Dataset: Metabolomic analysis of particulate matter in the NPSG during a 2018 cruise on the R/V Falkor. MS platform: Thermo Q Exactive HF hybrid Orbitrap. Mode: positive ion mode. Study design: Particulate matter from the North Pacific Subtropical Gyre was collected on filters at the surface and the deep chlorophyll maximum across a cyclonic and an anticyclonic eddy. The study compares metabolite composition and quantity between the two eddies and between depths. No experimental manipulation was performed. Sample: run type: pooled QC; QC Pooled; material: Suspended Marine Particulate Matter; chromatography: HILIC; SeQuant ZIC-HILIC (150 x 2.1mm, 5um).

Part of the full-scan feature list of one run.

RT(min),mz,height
6.97,88.051,5.6e4
7.00,118.123,6.3e4
7.00,127.140,4.9e4
7.02,228.135,1.2e5
7.02,237.987,8.1e4
7.02,125.130,7.6e4
7.02,243.159,5.4e4
7.02,325.164,4.9e4
7.02,83.086,4.8e4
7.03,432.259,5.5e4
7.03,244.191,5.2e4
7.03,354.212,4.4e4
7.05,191.074,1.4e5
7.05,239.022,1.2e5
7.05,340.197,4.9e4
7.07,198.124,2.0e5
7.07,199.042,1.2e5
7.07,119.069,6.2e4
7.07,237.911,6.0e4
7.07,237.112,5.7e4
7.07,154.134,5.5e4
7.07,122.105,5.2e4
7.07,221.154,5.1e4
7.08,101.108,4.1e4
7.10,183.029,2.3e5
7.10,154.050,5.5e4
7.10,163.033,4.9e4
7.11,313.001,1.3e5
7.11,95.050,1.2e5
7.11,241.019,6.2e4
7.11,182.045,5.4e4
7.11,172.133,4.7e4
7.11,172.181,4.4e4
7.13,225.021,1.6e5
7.13,140.004,1.0e5
7.13,269.011,8.3e4
7.13,158.015,8.0e4
7.13,118.035,6.8e4
7.13,105.954,5.3e4
7.13,289.165,5.3e4
7.13,362.181,4.9e4
7.14,84.012,1.7e5
7.14,244.118,6.5e4
7.14,336.326,5.8e4
7.14,113.071,5.4e4
7.14,329.196,5.2e4
7.14,348.238,5.1e4
7.16,232.191,6.1e4
7.16,188.092,6.1e4
7.16,220.155,5.5e4
7.16,262.129,4.9e4
7.16,157.122,4.5e4
7.16,267.122,4.4e4
7.17,310.311,5.2e4
7.17,297.133,4.9e4
7.17,330.191,4.9e4
7.17,161.133,4.9e4
7.17,158.027,4.6e4
7.19,123.117,2.1e5
7.19,226.144,5.5e4
7.19,140.107,4.9e4
7.19,117.103,4.3e4
7.20,213.112,1.5e5
7.20,90.056,8.2e4
7.20,103.087,5.3e4
7.22,94.546,2.7e5
7.22,147.081,5.9e4
7.22,140.038,5.2e4
7.22,101.071,5.0e4
7.23,200.092,4.8e4
7.25,178.108,2.5e5
7.25,158.154,1.7e5
7.25,156.079,7.5e4
7.25,142.086,6.8e4
7.25,169.069,5.6e4
7.25,230.175,4.6e4
7.26,110.105,4.9e4
7.29,189.098,8.8e4
7.29,172.072,7.7e4
7.29,84.045,7.6e4
7.34,259.154,5.8e4
7.34,139.087,5.5e4
7.34,272.186,5.1e4
7.35,223.064,1.1e5
7.35,329.196,5.4e4
7.35,137.133,5.2e4
7.35,336.326,5.0e4
7.35,126.092,4.6e4
7.35,198.113,4.0e4
7.40,192.123,5.2e4
7.41,186.160,7.0e4
7.43,145.050,7.6e4
7.45,207.069,2.0e5
7.45,397.757,1.2e5
7.45,366.051,8.6e4
7.45,288.862,6.3e4
7.45,347.887,5.8e4
7.45,232.191,5.7e4
7.45,188.092,5.6e4
7.45,247.167,5.4e4
7.45,338.181,4.0e4
7.46,283.907,2.7e5
7.46,76.103,9.0e4
7.46,395.759,7.0e4
7.46,169.069,4.2e4
7.48,188.952,8.7e4
7.48,187.955,7.3e4
7.48,220.155,4.8e4
7.49,243.958,7.5e4
7.49,116.985,6.6e4
7.49,237.112,5.2e4
7.49,110.105,4.4e4
7.51,204.965,2.5e5
7.51,202.967,2.0e5
7.51,242.880,1.3e5
7.51,373.095,9.1e4
7.51,244.878,7.6e4
7.51,202.932,6.8e4
7.51,169.097,5.3e4
7.51,260.891,5.3e4
7.51,88.040,5.1e4
7.51,145.927,4.8e4
7.52,246.097,2.3e5
7.52,281.909,1.3e5
7.52,225.079,9.5e4
7.52,399.755,8.1e4
7.52,241.960,7.9e4
7.52,298.806,5.7e4
7.52,434.239,5.3e4
7.52,222.149,5.1e4
7.52,149.060,4.9e4
7.52,158.027,4.8e4
7.52,286.165,4.8e4
7.54,341.831,4.4e4
7.57,368.228,6.2e4
7.57,283.973,5.0e4
7.58,125.045,1.2e5
7.58,244.945,1.1e5
7.58,136.076,9.4e4
7.58,242.947,9.2e4
7.58,187.108,8.2e4
7.58,164.101,6.3e4
7.58,83.086,6.1e4
7.58,285.971,5.9e4
7.58,200.128,5.4e4
7.58,240.882,5.4e4
7.58,143.030,4.7e4
7.58,378.249,4.1e4
7.60,154.072,1.2e5
7.60,200.934,7.5e4
7.60,142.086,5.4e4
7.60,145.086,5.1e4
7.61,140.079,4.3e4
7.64,416.178,5.7e4
7.64,216.086,4.6e4
7.66,126.103,2.2e5
7.66,119.090,2.1e5
7.66,89.072,2.0e5
7.66,126.066,2.0e5
7.66,103.087,1.9e5
7.66,113.108,1.9e5
7.66,140.082,1.3e5
7.66,101.108,9.9e4
7.66,113.071,9.3e4
7.66,157.097,8.9e4
7.66,122.072,8.1e4
7.66,64.017,8.0e4
7.66,90.092,7.4e4
7.66,184.105,6.4e4
7.66,84.056,6.2e4
7.66,139.087,5.9e4
7.66,172.181,5.2e4
7.66,153.102,4.9e4
7.66,271.191,4.8e4
7.66,105.074,4.8e4
7.67,181.127,2.5e5
7.67,198.089,1.0e5
7.67,182.045,5.5e4
7.69,83.015,1.3e5
7.69,177.058,9.7e4
7.70,269.035,5.4e4
7.70,243.159,4.4e4
7.72,152.074,1.0e5
7.72,142.054,8.1e4
7.72,289.165,4.8e4
7.72,154.050,4.7e4
7.72,220.155,4.2e4
7.72,283.973,4.0e4
7.73,134.081,1.1e5
7.73,227.018,5.1e4
7.73,149.060,5.0e4
7.73,221.117,4.8e4
7.73,214.108,4.6e4
7.75,124.038,9.7e4
7.75,167.047,9.2e4
7.75,93.041,5.4e4
7.75,244.191,5.0e4
7.75,138.028,4.4e4
7.75,281.138,4.2e4
7.75,272.186,4.2e4
